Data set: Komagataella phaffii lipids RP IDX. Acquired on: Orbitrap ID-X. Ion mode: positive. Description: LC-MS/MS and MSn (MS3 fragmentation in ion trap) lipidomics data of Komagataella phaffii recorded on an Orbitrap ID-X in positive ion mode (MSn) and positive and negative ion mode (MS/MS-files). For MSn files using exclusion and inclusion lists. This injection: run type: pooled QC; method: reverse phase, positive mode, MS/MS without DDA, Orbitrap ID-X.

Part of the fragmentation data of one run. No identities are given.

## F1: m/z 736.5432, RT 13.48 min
(245.2725,74),
(202.0777,26),
(193.9690,90),
(147.1111,94),
(147.0988,100),
(126.0677,55)

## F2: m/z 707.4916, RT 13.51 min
(663.4653,18),
(607.4041,63),
(551.3395,100),
(495.2756,60),
(326.9639,5),
(147.1091,6)

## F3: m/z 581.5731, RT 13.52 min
(538.5414,39),
(537.5377,100),
(147.1114,4),
(147.0989,4)

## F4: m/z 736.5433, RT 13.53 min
(706.7523,100),
(612.0623,83),
(337.8214,81),
(248.8427,80),
(228.7777,76),
(202.0777,28),
(121.8675,57),
(118.9021,55),
(100.0290,50),
(96.0475,53)

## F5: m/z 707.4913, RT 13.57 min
(663.4651,18),
(607.4041,58),
(551.3400,100),
(495.2756,64),
(367.3720,5),
(285.1906,4),
(147.1045,6),
(134.8644,4)

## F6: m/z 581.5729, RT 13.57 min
(538.5408,35),
(537.6299,6),
(537.5372,100)

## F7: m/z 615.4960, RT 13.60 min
(615.4971,100),
(560.9973,9),
(202.0777,3),
(147.1061,14),
(109.0132,9),
(83.9317,9)

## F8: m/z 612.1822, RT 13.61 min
(357.0685,100),
(356.0708,36),
(355.0702,61),
(301.0580,22),
(300.3071,16),
(300.0625,14),
(299.0615,28),
(285.0100,20),
(282.2802,13),
(241.0913,15),
(240.0958,18),
(239.0947,38),
(147.0993,15),
(91.0572,14)

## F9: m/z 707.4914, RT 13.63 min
(663.4568,17),
(661.9506,6),
(607.3931,59),
(551.3301,100),
(495.2679,58),
(147.1104,7),
(147.0978,8),
(142.0466,5)

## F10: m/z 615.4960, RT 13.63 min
(565.6971,71),
(291.0699,68),
(202.0777,23),
(147.0993,100),
(94.8682,64)

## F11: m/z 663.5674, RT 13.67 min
(607.3915,14),
(551.3305,63),
(495.2676,100),
(439.2056,15),
(147.1150,4),
(147.0884,4),
(88.0231,4)

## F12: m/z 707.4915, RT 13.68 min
(551.3375,79),
(414.8942,48),
(202.0807,14),
(147.1121,92),
(147.0990,100),
(95.0867,51)

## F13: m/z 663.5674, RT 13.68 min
(608.3956,24),
(552.3345,65),
(551.3323,22),
(496.2705,100),
(495.2663,40),
(475.3027,13),
(440.2084,15),
(215.2371,13)

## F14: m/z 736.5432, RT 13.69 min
(707.4936,75),
(390.4596,59),
(202.0777,19),
(186.7879,48),
(154.0743,44),
(147.1076,57),
(147.0941,100),
(108.9074,48)

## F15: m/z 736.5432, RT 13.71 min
(241.9252,51),
(202.0777,18),
(153.8732,43),
(150.0518,47),
(147.1111,73),
(147.0987,100),
(97.8568,25),
(89.8690,24)

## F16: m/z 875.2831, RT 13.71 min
(471.0948,62),
(360.9471,70),
(256.9165,56),
(202.0777,18),
(168.8934,57),
(147.1118,100),
(147.0995,100),
(111.1511,34),
(102.8585,33),
(101.9375,35)

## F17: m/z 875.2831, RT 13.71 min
(642.1019,79),
(551.5760,73),
(547.8766,82),
(452.9198,69),
(449.8586,58),
(408.3844,75),
(353.8004,69),
(202.0777,18),
(182.8579,69),
(147.1075,100),
(147.0947,82),
(126.9345,45),
(114.9255,53),
(112.1016,41)

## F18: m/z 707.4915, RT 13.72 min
(624.0168,51),
(551.3270,97),
(495.2647,77),
(470.6782,48),
(202.0777,15),
(158.9663,50),
(147.1040,100),
(131.1548,44),
(97.0610,48)

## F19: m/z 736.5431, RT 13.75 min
(574.9821,70),
(335.9265,76),
(295.6782,70),
(202.0777,23),
(172.1996,59),
(147.1100,100),
(147.0977,80),
(126.9887,52),
(92.1263,34)

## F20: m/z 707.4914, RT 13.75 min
(551.3296,74),
(450.4062,44),
(450.3259,54),
(252.0458,53),
(221.2304,55),
(202.0777,16),
(183.9104,42),
(147.1176,50),
(147.1060,92),
(147.0939,100),
(133.0358,48)

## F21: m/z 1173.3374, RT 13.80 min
(1125.4186,64),
(1115.3373,50),
(202.0777,15),
(147.1196,47),
(147.1074,96),
(147.0959,100),
(146.9569,39),
(143.8826,37)

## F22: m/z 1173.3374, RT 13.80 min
(505.1511,53),
(482.0160,47),
(202.0777,15),
(160.0953,37),
(147.1091,100),
(147.0971,97)

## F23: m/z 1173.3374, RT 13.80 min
(323.1678,75),
(236.9062,69),
(202.0777,22),
(170.0506,59),
(156.8953,56),
(147.1083,100),
(147.0957,76),
(112.9735,46)

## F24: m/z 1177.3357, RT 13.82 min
(785.2300,61),
(501.3504,58),
(278.0822,60),
(267.9500,50),
(202.0777,15),
(180.0311,49),
(175.9542,48),
(147.1142,81),
(147.1020,100)

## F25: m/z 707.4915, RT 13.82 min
(617.3156,63),
(607.4019,79),
(551.3402,100),
(325.7429,63),
(259.9529,75),
(202.0808,16),
(147.1120,62)

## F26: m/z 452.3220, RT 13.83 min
(452.3217,32),
(435.2962,61),
(334.7750,10),
(317.1967,100),
(291.1815,11),
(276.0072,9),
(273.1699,26),
(255.1610,15),
(239.1497,33),
(217.1078,15),
(163.1334,17),
(147.1024,16),
(145.1224,22),
(140.0121,11)

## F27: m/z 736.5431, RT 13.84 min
(503.4173,51),
(456.7904,60),
(379.2258,61),
(322.9213,56),
(280.7428,56),
(202.0777,19),
(168.9130,52),
(147.1103,100),
(147.0979,85),
(132.8985,50)

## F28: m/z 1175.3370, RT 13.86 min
(486.7441,50),
(202.0777,13),
(147.1198,40),
(147.1082,100),
(147.0959,94),
(143.1109,35),
(133.0957,34),
(121.9416,40)

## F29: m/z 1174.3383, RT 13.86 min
(540.3167,55),
(526.0845,54),
(202.0777,13),
(147.1121,100),
(147.0998,89)

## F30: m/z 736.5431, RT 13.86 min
(202.0777,16),
(147.1069,100),
(147.0951,88),
(92.9760,27)
